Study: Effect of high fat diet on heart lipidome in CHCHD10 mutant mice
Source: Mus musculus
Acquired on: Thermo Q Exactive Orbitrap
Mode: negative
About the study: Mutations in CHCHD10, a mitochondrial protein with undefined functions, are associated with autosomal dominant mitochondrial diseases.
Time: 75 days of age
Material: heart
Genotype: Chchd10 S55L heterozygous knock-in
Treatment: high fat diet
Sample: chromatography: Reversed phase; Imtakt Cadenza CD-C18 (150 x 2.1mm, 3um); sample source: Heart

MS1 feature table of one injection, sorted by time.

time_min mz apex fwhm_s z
27.50 640.8439 3.7e4 10 -
27.52 526.8700 6.1e4 9 -
27.52 774.5466 5.4e4 7 1
27.52 322.9051 5.3e4 11 -
27.52 834.5312 5.3e4 11 1
27.52 594.8585 4.9e4 7 -
27.52 254.9174 4.7e4 14 -
27.52 610.8311 3.4e4 10 -
27.52 540.9052 3.4e4 15 -
27.52 678.8169 3.3e4 10 -
27.54 830.5947 2.4e5 6 1
27.54 854.5945 1.8e5 6 1
27.54 832.6095 1.7e5 7 1
27.54 766.5417 1.7e5 7 1
27.54 885.5526 1.6e5 5 1
27.54 790.5416 1.2e5 7 1
27.54 802.5633 1.1e5 5 1
27.54 804.5787 9.6e4 6 1
27.54 878.5944 7.8e4 7 1
27.54 850.5628 7.8e4 6 1
27.54 742.5417 7.7e4 7 1
27.54 575.5401 7.3e4 5 1
27.54 826.5634 7.1e4 6 1
27.54 746.5156 5.9e4 5 -
27.54 828.5775 5.1e4 6 -
27.54 747.5203 4.6e4 5 1
27.54 762.5101 4.4e4 6 -
27.54 898.5820 4.1e4 6 1
27.54 750.5476 3.6e4 7 -
27.54 764.5256 3.3e4 6 1
27.54 581.5282 3.2e4 6 -
27.56 592.5307 6.4e4 6 1
27.56 626.5498 3.5e4 6 -
27.56 598.5186 3.4e4 6 -
27.62 404.9302 3.4e4 16 1
27.62 472.9175 3.2e4 16 -
27.64 336.9424 3.7e4 16 -
27.75 354.0622 7.3e4 26 1
27.77 346.0567 8.5e4 53 -
27.79 611.1465 4.6e4 43 1
27.86 347.0407 1.1e5 74 -
28.42 248.9100 3.3e4 85 -
28.51 322.8875 3.8e4 66 -
28.53 310.8809 3.9e4 67 -
28.63 482.8782 3.6e4 66 -
28.78 321.9049 5.2e4 61 -
28.82 434.8729 5.9e4 57 -
28.89 304.9148 2.5e5 62 1
28.91 414.8907 5.4e4 69 -
28.91 476.8613 5.3e4 56 -
28.93 242.9440 6.3e4 88 -
29.01 544.8489 3.9e4 56 -
29.08 372.9023 6.5e4 62 -
